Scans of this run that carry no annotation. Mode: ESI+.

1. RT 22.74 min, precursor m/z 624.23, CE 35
| Product m/z | I |
| ----- | ----- |
| 588.99 | 100.0 |
| 588.31 | 22.0 |
| 559.10 | 85.3 |
| 541.05 | 22.5 |
| 523.05 | 18.2 |
| 505.06 | 2.7 |
| 401.19 | 2.7 |
| 341.08 | 4.3 |
| 335.23 | 2.4 |
| 325.26 | 2.8 |
| 323.15 | 12.2 |
| 311.14 | 19.7 |

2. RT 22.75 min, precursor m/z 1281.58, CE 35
| Product m/z | I |
| ----- | ----- |
| 1041.58 | 100.0 |

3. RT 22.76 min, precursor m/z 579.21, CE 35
| Product m/z | I |
| ----- | ----- |
| 561.23 | 100.0 |
| 560.61 | 26.4 |
| 549.14 | 8.2 |
| 547.18 | 23.5 |
| 543.17 | 19.1 |
| 525.12 | 12.2 |
| 439.12 | 6.8 |
| 421.09 | 17.0 |
| 397.05 | 9.2 |
| 367.17 | 56.1 |
| 343.22 | 7.9 |
| 341.15 | 14.4 |
| 331.11 | 8.2 |
| 195.26 | 6.1 |

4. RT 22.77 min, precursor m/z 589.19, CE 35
| Product m/z | I |
| ----- | ----- |
| 559.08 | 100.0 |
| 541.04 | 25.2 |
| 523.10 | 27.2 |
| 504.97 | 11.7 |
| 419.11 | 8.4 |
| 401.17 | 14.5 |
| 377.01 | 6.8 |
| 365.12 | 8.9 |
| 347.17 | 6.7 |
| 341.10 | 6.3 |
| 335.19 | 13.4 |
| 323.15 | 52.5 |
| 311.09 | 42.5 |
| 291.16 | 9.7 |

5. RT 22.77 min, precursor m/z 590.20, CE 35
| Product m/z | I |
| ----- | ----- |
| 571.89 | 8.1 |
| 560.05 | 100.0 |
| 559.36 | 9.0 |
| 542.19 | 15.1 |
| 524.21 | 27.4 |
| 506.01 | 17.7 |
| 378.08 | 10.1 |
| 366.26 | 9.8 |
| 348.25 | 12.7 |
| 336.11 | 7.2 |
| 324.20 | 27.3 |
| 323.04 | 16.4 |
| 312.21 | 42.2 |
| 311.18 | 21.7 |

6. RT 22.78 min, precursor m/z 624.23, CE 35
| Product m/z | I |
| ----- | ----- |
| 588.86 | 100.0 |
| 588.21 | 18.9 |
| 559.02 | 73.2 |
| 541.15 | 14.6 |
| 523.08 | 18.3 |
| 505.12 | 3.1 |
| 401.25 | 5.2 |
| 377.14 | 2.1 |
| 376.09 | 2.5 |
| 340.99 | 4.5 |
| 335.29 | 2.4 |
| 325.26 | 2.3 |
| 323.09 | 10.9 |
| 311.11 | 18.4 |

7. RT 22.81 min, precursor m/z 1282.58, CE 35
| Product m/z | I |
| ----- | ----- |
| 1238.57 | 15.5 |
| 1153.48 | 100.0 |

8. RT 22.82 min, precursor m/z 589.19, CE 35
| Product m/z | I |
| ----- | ----- |
| 559.05 | 100.0 |
| 541.03 | 26.7 |
| 523.06 | 23.6 |
| 504.99 | 9.1 |
| 419.07 | 4.9 |
| 417.13 | 5.1 |
| 401.21 | 12.5 |
| 347.22 | 7.3 |
| 340.96 | 5.2 |
| 335.13 | 10.3 |
| 323.11 | 43.0 |
| 311.12 | 35.1 |
| 291.19 | 9.0 |
| 229.24 | 4.8 |

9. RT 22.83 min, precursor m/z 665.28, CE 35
| Product m/z | I |
| ----- | ----- |
| 647.13 | 100.0 |
| 629.08 | 14.1 |
| 621.18 | 48.1 |
| 611.04 | 2.4 |
| 603.19 | 7.5 |
| 585.19 | 11.3 |
| 508.05 | 14.4 |
| 490.17 | 5.2 |
| 464.13 | 50.1 |
| 401.12 | 5.7 |
| 315.25 | 5.4 |
| 299.19 | 2.9 |

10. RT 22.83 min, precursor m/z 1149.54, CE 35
| Product m/z | I |
| ----- | ----- |
| 1077.72 | 100.0 |

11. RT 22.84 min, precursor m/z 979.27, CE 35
| Product m/z | I |
| ----- | ----- |
| 966.04 | 91.4 |
| 754.09 | 18.9 |
| 654.56 | 44.0 |
| 347.15 | 100.0 |
| 320.76 | 29.1 |

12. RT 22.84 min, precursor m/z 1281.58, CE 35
| Product m/z | I |
| ----- | ----- |
| 1237.35 | 28.8 |
| 1088.20 | 100.0 |
| 930.09 | 89.3 |
| 796.55 | 70.3 |

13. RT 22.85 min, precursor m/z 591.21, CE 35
| Product m/z | I |
| ----- | ----- |
| 573.14 | 20.3 |
| 560.86 | 13.8 |
| 555.09 | 17.0 |
| 543.16 | 17.1 |
| 524.99 | 12.7 |
| 411.05 | 40.7 |
| 393.08 | 100.0 |
| 375.06 | 23.7 |
| 307.10 | 10.9 |
| 289.13 | 37.2 |
| 271.15 | 12.1 |
| 243.13 | 10.4 |
| 223.01 | 10.1 |
| 181.08 | 27.3 |

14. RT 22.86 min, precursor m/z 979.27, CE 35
| Product m/z | I |
| ----- | ----- |
| 946.18 | 100.0 |
| 935.46 | 49.0 |
| 931.10 | 37.2 |
| 874.12 | 31.7 |
| 846.89 | 95.1 |
| 789.10 | 24.9 |
| 763.51 | 24.9 |
| 611.10 | 78.0 |
| 373.11 | 46.8 |
| 347.36 | 18.9 |

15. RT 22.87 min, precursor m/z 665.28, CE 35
| Product m/z | I |
| ----- | ----- |
| 647.15 | 100.0 |
| 629.24 | 11.6 |
| 621.16 | 48.6 |
| 611.26 | 2.9 |
| 603.17 | 6.5 |
| 585.13 | 12.7 |
| 561.20 | 2.3 |
| 508.00 | 16.9 |
| 490.05 | 4.8 |
| 464.18 | 48.4 |
| 401.18 | 3.6 |
| 315.15 | 6.5 |
| 299.17 | 3.1 |

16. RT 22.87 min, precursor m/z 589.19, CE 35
| Product m/z | I |
| ----- | ----- |
| 559.10 | 100.0 |
| 541.05 | 30.2 |
| 523.07 | 18.6 |
| 505.23 | 9.0 |
| 419.24 | 9.4 |
| 401.22 | 8.0 |
| 383.34 | 5.8 |
| 377.23 | 5.3 |
| 347.28 | 6.6 |
| 335.16 | 9.7 |
| 323.16 | 58.0 |
| 311.07 | 44.2 |
| 291.30 | 11.6 |
| 175.26 | 10.3 |

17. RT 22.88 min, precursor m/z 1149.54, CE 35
| Product m/z | I |
| ----- | ----- |
| 1131.46 | 100.0 |
| 1011.29 | 24.8 |
| 924.58 | 95.8 |
| 807.03 | 46.0 |
| 785.64 | 53.4 |
| 677.84 | 59.8 |
| 486.49 | 52.1 |
| 479.23 | 33.1 |
| 385.01 | 37.6 |

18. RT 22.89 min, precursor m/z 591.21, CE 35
| Product m/z | I |
| ----- | ----- |
| 561.15 | 21.1 |
| 554.87 | 20.2 |
| 501.20 | 16.7 |
| 411.09 | 57.4 |
| 393.09 | 100.0 |
| 375.19 | 41.5 |
| 307.06 | 19.7 |
| 289.23 | 87.5 |
| 271.21 | 37.4 |
| 231.05 | 25.7 |
| 205.22 | 22.1 |
| 201.02 | 15.5 |
| 180.87 | 66.5 |
| 175.16 | 15.2 |

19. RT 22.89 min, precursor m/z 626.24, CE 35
| Product m/z | I |
| ----- | ----- |
| 608.28 | 17.2 |
| 607.44 | 6.4 |
| 590.70 | 100.0 |
| 578.66 | 8.6 |
| 561.04 | 7.9 |
| 543.02 | 5.0 |
| 414.19 | 6.4 |
| 413.09 | 8.0 |
| 411.10 | 9.8 |
| 393.16 | 6.8 |
| 342.97 | 5.9 |
| 331.13 | 5.7 |
| 289.13 | 8.0 |
| 219.26 | 15.9 |

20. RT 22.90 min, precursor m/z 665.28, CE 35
| Product m/z | I |
| ----- | ----- |
| 647.20 | 100.0 |
| 629.25 | 10.1 |
| 621.25 | 51.5 |
| 611.20 | 4.6 |
| 603.22 | 8.9 |
| 585.19 | 9.9 |
| 507.99 | 16.2 |
| 490.10 | 6.4 |
| 482.08 | 2.1 |
| 464.22 | 51.7 |
| 419.18 | 2.2 |
| 401.20 | 5.4 |
| 315.23 | 7.2 |
| 299.22 | 4.2 |

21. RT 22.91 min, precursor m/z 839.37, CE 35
| Product m/z | I |
| ----- | ----- |
| 821.03 | 88.2 |
| 814.38 | 69.3 |
| 758.21 | 80.1 |
| 723.47 | 41.0 |
| 694.73 | 100.0 |
| 690.17 | 27.4 |
| 689.02 | 83.2 |
| 675.56 | 31.3 |
| 600.93 | 36.1 |
| 522.52 | 38.5 |
| 438.92 | 27.9 |
| 426.99 | 28.3 |
| 380.98 | 27.4 |
| 290.44 | 27.3 |

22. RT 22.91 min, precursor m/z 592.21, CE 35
| Product m/z | I |
| ----- | ----- |
| 576.39 | 63.4 |
| 574.43 | 100.0 |
| 564.85 | 65.4 |
| 553.84 | 56.1 |
| 501.70 | 84.8 |
| 472.39 | 49.1 |
| 463.44 | 77.1 |
| 430.03 | 87.1 |
| 412.09 | 59.9 |
| 376.08 | 74.4 |
| 344.12 | 43.8 |
| 334.34 | 51.1 |
| 287.20 | 49.0 |
| 266.31 | 48.4 |

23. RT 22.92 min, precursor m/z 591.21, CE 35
| Product m/z | I |
| ----- | ----- |
| 573.08 | 46.6 |
| 560.96 | 32.3 |
| 554.50 | 44.0 |
| 545.14 | 28.2 |
| 494.04 | 24.7 |
| 432.95 | 32.0 |
| 414.98 | 32.9 |
| 411.06 | 62.2 |
| 392.99 | 100.0 |
| 375.21 | 46.1 |
| 307.21 | 30.9 |
| 289.07 | 57.5 |
| 229.08 | 34.0 |
| 205.17 | 48.0 |

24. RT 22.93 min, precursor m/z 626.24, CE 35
| Product m/z | I |
| ----- | ----- |
| 608.41 | 61.5 |
| 607.32 | 13.7 |
| 590.96 | 100.0 |
| 590.32 | 26.2 |
| 589.70 | 10.3 |
| 578.47 | 13.9 |
| 543.08 | 8.5 |
| 414.28 | 19.1 |
| 413.13 | 12.2 |
| 410.70 | 10.8 |
| 393.02 | 15.0 |
| 331.13 | 11.1 |
| 289.13 | 8.8 |
| 219.14 | 42.3 |

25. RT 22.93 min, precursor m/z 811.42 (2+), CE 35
| Product m/z | I |
| ----- | ----- |
| 1222.60 | 8.0 |
| 1165.56 | 16.3 |
| 1164.50 | 8.9 |
| 1066.47 | 5.8 |
| 1065.46 | 5.5 |
| 793.58 | 7.6 |
| 788.44 | 19.9 |
| 737.52 | 18.3 |
| 736.76 | 100.0 |
| 723.56 | 5.5 |
| 722.75 | 12.5 |
| 680.49 | 43.6 |
| 679.88 | 16.7 |
| 666.18 | 11.9 |

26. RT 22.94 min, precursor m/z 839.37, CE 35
| Product m/z | I |
| ----- | ----- |
| 822.93 | 52.7 |
| 821.32 | 79.9 |
| 807.18 | 96.9 |
| 765.79 | 43.6 |
| 710.36 | 32.9 |
| 677.54 | 31.2 |
| 617.36 | 36.3 |
| 615.25 | 100.0 |
| 606.56 | 65.0 |
| 576.27 | 39.2 |
| 554.28 | 29.5 |
| 514.88 | 36.2 |
| 505.45 | 25.5 |
| 432.02 | 21.0 |

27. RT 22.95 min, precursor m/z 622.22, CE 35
| Product m/z | I |
| ----- | ----- |
| 604.22 | 5.4 |
| 374.03 | 100.0 |
| 177.22 | 9.1 |

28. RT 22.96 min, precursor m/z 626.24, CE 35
| Product m/z | I |
| ----- | ----- |
| 613.35 | 11.0 |
| 608.88 | 76.4 |
| 608.13 | 100.0 |
| 591.00 | 60.3 |
| 590.34 | 11.3 |
| 578.73 | 25.2 |
| 560.86 | 11.5 |
| 466.83 | 11.5 |
| 414.11 | 23.9 |
| 393.00 | 11.2 |
| 381.16 | 11.0 |
| 375.23 | 9.5 |
| 331.14 | 11.7 |
| 219.20 | 47.0 |

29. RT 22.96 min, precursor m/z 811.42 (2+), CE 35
| Product m/z | I |
| ----- | ----- |
| 1222.58 | 10.4 |
| 1166.51 | 7.5 |
| 1165.45 | 17.9 |
| 1164.49 | 11.5 |
| 1066.51 | 10.1 |
| 793.88 | 7.8 |
| 788.94 | 11.0 |
| 788.28 | 15.8 |
| 737.56 | 32.1 |
| 736.78 | 100.0 |
| 722.75 | 11.4 |
| 680.87 | 19.6 |
| 680.19 | 59.5 |
| 666.44 | 16.6 |

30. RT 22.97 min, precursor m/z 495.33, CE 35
| Product m/z | I |
| ----- | ----- |
| 483.33 | 3.1 |
| 477.19 | 22.9 |
| 459.32 | 66.2 |
| 458.66 | 5.6 |
| 451.20 | 2.3 |
| 441.33 | 18.3 |
| 405.10 | 2.1 |
| 373.11 | 2.6 |
| 371.21 | 100.0 |
| 333.24 | 7.3 |
| 303.24 | 11.9 |

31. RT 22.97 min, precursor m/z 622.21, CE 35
| Product m/z | I |
| ----- | ----- |
| 604.29 | 6.1 |
| 374.07 | 100.0 |
| 177.21 | 14.3 |

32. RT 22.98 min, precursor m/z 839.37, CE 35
| Product m/z | I |
| ----- | ----- |
| 807.26 | 23.6 |
| 793.44 | 26.2 |
| 785.20 | 30.2 |
| 765.29 | 100.0 |
| 733.80 | 71.1 |
| 704.65 | 39.8 |
| 695.57 | 32.3 |
| 694.37 | 28.8 |
| 677.16 | 85.7 |
| 659.25 | 27.2 |
| 561.19 | 23.5 |
| 552.12 | 40.7 |
| 520.22 | 61.3 |
| 372.94 | 20.8 |

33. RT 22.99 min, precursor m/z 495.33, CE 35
| Product m/z | I |
| ----- | ----- |
| 485.85 | 3.7 |
| 477.07 | 19.9 |
| 459.19 | 62.6 |
| 451.40 | 6.1 |
| 441.21 | 8.1 |
| 373.37 | 4.2 |
| 371.29 | 100.0 |
| 303.25 | 10.2 |

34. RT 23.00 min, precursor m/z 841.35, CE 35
| Product m/z | I |
| ----- | ----- |
| 809.30 | 36.2 |
| 791.23 | 5.1 |
| 773.11 | 8.0 |
| 679.24 | 100.0 |
| 678.54 | 4.5 |
| 652.23 | 4.8 |
| 647.21 | 67.0 |
| 629.12 | 7.5 |
| 619.28 | 3.4 |
| 611.35 | 4.6 |
| 522.17 | 16.9 |
| 508.03 | 5.0 |
| 490.21 | 4.3 |
| 464.20 | 7.5 |

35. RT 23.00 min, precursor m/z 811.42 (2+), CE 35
| Product m/z | I |
| ----- | ----- |
| 1222.49 | 9.1 |
| 1221.69 | 7.8 |
| 1166.49 | 6.7 |
| 1165.47 | 19.9 |
| 1164.48 | 8.5 |
| 1066.46 | 8.5 |
| 793.50 | 10.9 |
| 788.44 | 28.9 |
| 737.38 | 42.0 |
| 736.74 | 100.0 |
| 722.94 | 19.7 |
| 680.94 | 22.5 |
| 680.21 | 58.7 |
| 666.24 | 16.3 |

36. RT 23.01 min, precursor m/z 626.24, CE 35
| Product m/z | I |
| ----- | ----- |
| 611.71 | 13.1 |
| 609.22 | 16.2 |
| 608.28 | 100.0 |
| 603.35 | 12.8 |
| 594.25 | 21.5 |
| 590.53 | 22.4 |
| 562.39 | 6.4 |
| 545.31 | 6.1 |
| 543.05 | 6.9 |
| 414.28 | 31.1 |
| 413.22 | 12.9 |
| 396.49 | 6.8 |
| 381.20 | 8.2 |
| 219.22 | 16.3 |

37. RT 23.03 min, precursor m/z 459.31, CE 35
| Product m/z | I |
| ----- | ----- |
| 445.17 | 3.7 |
| 441.24 | 100.0 |
| 423.49 | 5.5 |
| 375.34 | 2.2 |
| 371.11 | 8.5 |
| 357.09 | 21.9 |
| 347.28 | 12.5 |
| 339.09 | 5.4 |
| 329.29 | 12.8 |
| 317.19 | 3.3 |
| 311.20 | 4.2 |
| 301.16 | 16.5 |
| 265.14 | 2.3 |

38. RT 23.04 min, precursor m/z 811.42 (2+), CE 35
| Product m/z | I |
| ----- | ----- |
| 1222.55 | 7.5 |
| 1165.51 | 19.7 |
| 1164.52 | 10.2 |
| 1066.50 | 7.9 |
| 793.96 | 6.1 |
| 793.27 | 6.4 |
| 788.98 | 6.9 |
| 788.23 | 20.4 |
| 737.45 | 30.9 |
| 736.73 | 100.0 |
| 723.01 | 16.7 |
| 680.48 | 51.2 |
| 679.75 | 14.7 |
| 666.20 | 11.1 |

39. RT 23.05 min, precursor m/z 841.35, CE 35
| Product m/z | I |
| ----- | ----- |
| 823.31 | 8.8 |
| 816.44 | 7.7 |
| 809.25 | 66.8 |
| 805.25 | 9.3 |
| 773.45 | 8.4 |
| 684.26 | 9.9 |
| 679.15 | 100.0 |
| 647.11 | 64.4 |
| 642.98 | 12.3 |
| 629.32 | 10.6 |
| 619.26 | 9.1 |
| 522.19 | 22.3 |
| 508.06 | 7.1 |
| 464.31 | 9.5 |

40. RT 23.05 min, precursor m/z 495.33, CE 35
| Product m/z | I |
| ----- | ----- |
| 477.24 | 31.2 |
| 476.51 | 30.2 |
| 459.31 | 92.0 |
| 451.27 | 76.1 |
| 441.11 | 36.1 |
| 425.00 | 18.9 |
| 421.22 | 15.7 |
| 414.07 | 17.7 |
| 373.20 | 16.9 |
| 371.21 | 77.1 |
| 333.10 | 100.0 |
| 303.18 | 20.6 |
| 254.17 | 26.4 |
| 233.63 | 17.9 |

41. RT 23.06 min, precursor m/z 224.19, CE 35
| Product m/z | I |
| ----- | ----- |
| 215.33 | 5.1 |
| 209.81 | 3.3 |
| 208.09 | 33.1 |
| 207.20 | 100.0 |
| 206.49 | 18.4 |
| 196.19 | 20.6 |
| 193.30 | 7.2 |
| 191.10 | 2.7 |
| 183.04 | 25.9 |
| 182.33 | 13.9 |
| 179.09 | 2.5 |
| 178.22 | 70.2 |
| 165.23 | 8.7 |
| 153.39 | 6.4 |

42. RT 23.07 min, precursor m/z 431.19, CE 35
| Product m/z | I |
| ----- | ----- |
| 422.15 | 9.5 |
| 413.37 | 10.1 |
| 412.76 | 11.0 |
| 394.99 | 4.8 |
| 387.16 | 9.1 |
| 377.41 | 4.7 |
| 341.34 | 5.3 |
| 299.17 | 7.2 |
| 274.32 | 4.8 |
| 268.94 | 4.5 |
| 251.14 | 15.1 |
| 217.16 | 63.0 |
| 216.16 | 100.0 |
| 159.11 | 9.5 |

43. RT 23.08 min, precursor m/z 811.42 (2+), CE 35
| Product m/z | I |
| ----- | ----- |
| 1222.58 | 10.0 |
| 1166.59 | 5.7 |
| 1165.51 | 20.6 |
| 1164.49 | 9.0 |
| 1066.50 | 7.2 |
| 793.58 | 8.0 |
| 788.61 | 20.9 |
| 737.55 | 23.8 |
| 736.79 | 100.0 |
| 727.83 | 4.9 |
| 722.74 | 12.1 |
| 680.94 | 17.9 |
| 680.17 | 47.8 |
| 666.25 | 15.4 |

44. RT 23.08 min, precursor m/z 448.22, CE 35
| Product m/z | I |
| ----- | ----- |
| 430.63 | 25.2 |
| 429.85 | 11.2 |
| 412.71 | 4.7 |
| 384.94 | 2.6 |
| 299.25 | 3.8 |
| 269.03 | 23.6 |
| 251.06 | 100.0 |
| 233.20 | 10.6 |
| 225.31 | 4.5 |
| 209.15 | 3.2 |
| 205.26 | 4.2 |
| 191.26 | 3.8 |
| 153.22 | 3.2 |
| 137.09 | 8.5 |

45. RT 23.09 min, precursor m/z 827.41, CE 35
| Product m/z | I |
| ----- | ----- |
| 809.98 | 71.4 |
| 809.22 | 100.0 |
| 804.31 | 69.8 |
| 795.03 | 34.3 |
| 790.93 | 45.4 |
| 783.30 | 33.9 |
| 760.75 | 43.8 |
| 753.06 | 75.2 |
| 731.20 | 72.6 |
| 680.60 | 32.9 |
| 662.94 | 31.4 |
| 629.43 | 41.0 |
| 509.15 | 37.0 |
| 435.83 | 31.2 |

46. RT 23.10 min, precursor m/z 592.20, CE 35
| Product m/z | I |
| ----- | ----- |
| 416.23 | 3.0 |
| 344.09 | 100.0 |
| 177.14 | 21.7 |

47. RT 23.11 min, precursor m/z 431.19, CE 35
| Product m/z | I |
| ----- | ----- |
| 422.15 | 21.8 |
| 413.23 | 100.0 |
| 412.59 | 16.1 |
| 395.11 | 14.7 |
| 376.98 | 15.2 |
| 359.20 | 10.5 |
| 341.10 | 19.6 |
| 329.29 | 9.5 |
| 275.21 | 7.8 |
| 268.97 | 25.1 |
| 251.16 | 12.7 |
| 233.25 | 11.5 |
| 217.25 | 22.8 |
| 216.23 | 68.5 |

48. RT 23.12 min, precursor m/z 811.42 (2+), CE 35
| Product m/z | I |
| ----- | ----- |
| 1222.58 | 6.9 |
| 1165.51 | 20.5 |
| 1164.42 | 10.4 |
| 1065.48 | 6.0 |
| 793.68 | 11.7 |
| 789.00 | 7.8 |
| 788.27 | 21.0 |
| 737.42 | 28.3 |
| 736.71 | 100.0 |
| 728.16 | 7.8 |
| 722.72 | 15.4 |
| 680.95 | 14.5 |
| 680.18 | 56.2 |
| 666.16 | 16.1 |

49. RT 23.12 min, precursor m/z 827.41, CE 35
| Product m/z | I |
| ----- | ----- |
| 809.21 | 100.0 |
| 794.98 | 27.4 |
| 786.43 | 23.8 |
| 783.14 | 72.7 |
| 765.27 | 30.7 |
| 760.55 | 18.0 |
| 753.12 | 70.3 |
| 745.90 | 25.1 |
| 712.81 | 12.1 |
| 697.19 | 22.0 |
| 688.96 | 39.9 |
| 579.23 | 28.9 |
| 561.21 | 11.8 |
| 269.01 | 12.0 |

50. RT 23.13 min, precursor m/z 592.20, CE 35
| Product m/z | I |
| ----- | ----- |
| 416.25 | 2.9 |
| 344.16 | 100.0 |
| 177.20 | 22.8 |

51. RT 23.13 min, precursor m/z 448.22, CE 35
| Product m/z | I |
| ----- | ----- |
| 430.46 | 57.9 |
| 429.23 | 11.2 |
| 413.04 | 9.8 |
| 268.91 | 87.0 |
| 268.09 | 14.0 |
| 250.91 | 100.0 |
| 233.10 | 39.6 |
| 215.14 | 3.9 |
| 213.26 | 3.1 |
| 209.11 | 4.0 |
| 205.23 | 4.1 |
| 191.22 | 4.1 |
| 173.20 | 8.2 |
| 163.23 | 5.8 |

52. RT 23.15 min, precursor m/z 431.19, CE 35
| Product m/z | I |
| ----- | ----- |
| 412.98 | 100.0 |
| 395.12 | 33.3 |
| 388.70 | 7.3 |
| 387.24 | 7.8 |
| 377.19 | 20.5 |
| 359.13 | 21.2 |
| 352.35 | 7.8 |
| 269.10 | 26.0 |
| 251.00 | 22.1 |
| 233.18 | 17.0 |
| 217.37 | 11.5 |
| 216.38 | 27.0 |
| 215.38 | 7.0 |
| 173.23 | 9.1 |

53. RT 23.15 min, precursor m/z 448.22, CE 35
| Product m/z | I |
| ----- | ----- |
| 432.15 | 3.3 |
| 430.51 | 49.8 |
| 429.86 | 9.2 |
| 429.24 | 10.2 |
| 413.04 | 7.8 |
| 412.22 | 5.1 |
| 268.80 | 100.0 |
| 251.11 | 84.7 |
| 250.39 | 18.6 |
| 233.17 | 36.0 |
| 215.18 | 4.5 |
| 205.27 | 4.2 |
| 173.23 | 7.6 |
| 163.27 | 7.5 |

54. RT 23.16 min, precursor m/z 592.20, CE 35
| Product m/z | I |
| ----- | ----- |
| 416.15 | 3.0 |
| 344.08 | 100.0 |
| 177.15 | 20.9 |

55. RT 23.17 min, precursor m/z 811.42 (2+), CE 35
| Product m/z | I |
| ----- | ----- |
| 1222.56 | 8.4 |
| 1166.63 | 5.4 |
| 1165.53 | 16.2 |
| 1164.57 | 6.2 |
| 1066.51 | 6.5 |
| 793.97 | 5.4 |
| 793.37 | 8.4 |
| 788.55 | 22.5 |
| 736.99 | 100.0 |
| 728.04 | 5.2 |
| 722.79 | 10.6 |
| 680.90 | 15.0 |
| 680.19 | 41.1 |
| 666.11 | 9.9 |

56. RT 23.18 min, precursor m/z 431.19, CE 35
| Product m/z | I |
| ----- | ----- |
| 422.44 | 6.9 |
| 413.06 | 100.0 |
| 412.39 | 19.3 |
| 395.10 | 34.6 |
| 377.11 | 22.9 |
| 359.09 | 29.2 |
| 341.03 | 12.0 |
| 335.08 | 13.5 |
| 333.36 | 8.9 |
| 268.99 | 30.2 |
| 251.17 | 26.2 |
| 233.18 | 35.9 |
| 216.19 | 22.5 |
| 173.16 | 7.9 |

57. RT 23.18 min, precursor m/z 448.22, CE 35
| Product m/z | I |
| ----- | ----- |
| 430.39 | 85.4 |
| 429.24 | 5.4 |
| 413.10 | 5.3 |
| 412.35 | 11.4 |
| 268.95 | 99.6 |
| 268.03 | 6.8 |
| 251.01 | 100.0 |
| 250.22 | 13.0 |
| 233.10 | 50.3 |
| 215.18 | 4.0 |
| 205.10 | 4.4 |
| 189.40 | 3.4 |
| 173.07 | 4.5 |
| 163.05 | 5.9 |

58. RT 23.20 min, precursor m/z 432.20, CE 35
| Product m/z | I |
| ----- | ----- |
| 422.79 | 20.0 |
| 421.26 | 13.1 |
| 420.52 | 24.6 |
| 416.33 | 13.7 |
| 415.28 | 67.2 |
| 414.02 | 100.0 |
| 397.08 | 15.3 |
| 396.19 | 18.4 |
| 386.26 | 14.9 |
| 379.39 | 12.8 |
| 360.07 | 28.2 |
| 270.25 | 26.4 |
| 269.15 | 24.0 |
| 251.35 | 9.8 |

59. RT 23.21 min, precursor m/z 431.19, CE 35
| Product m/z | I |
| ----- | ----- |
| 422.20 | 6.6 |
| 413.02 | 100.0 |
| 395.11 | 28.3 |
| 377.13 | 29.4 |
| 359.01 | 39.1 |
| 341.23 | 19.7 |
| 314.52 | 6.5 |
| 313.24 | 6.8 |
| 268.95 | 36.1 |
| 251.21 | 27.5 |
| 250.56 | 7.3 |
| 233.03 | 28.9 |
| 216.19 | 13.8 |
| 173.22 | 7.1 |

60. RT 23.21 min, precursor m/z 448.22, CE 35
| Product m/z | I |
| ----- | ----- |
| 430.54 | 41.5 |
| 429.57 | 17.0 |
| 412.58 | 9.7 |
| 286.16 | 7.6 |
| 285.33 | 5.6 |
| 268.86 | 51.7 |
| 268.22 | 8.3 |
| 250.98 | 100.0 |
| 249.84 | 7.3 |
| 233.08 | 38.9 |
| 205.20 | 5.3 |
| 191.17 | 4.0 |
| 173.20 | 6.0 |
| 163.23 | 3.8 |

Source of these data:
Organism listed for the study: Spinacia oleracea
Instrument: LTQ-FT (Thermo Fisher Scientific)
Sample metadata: organism: Spinacia oleracea; cultivar: Kanaji; tissue: leaf
Data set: Comparison of leaf metabolites among spinach varieties
Repository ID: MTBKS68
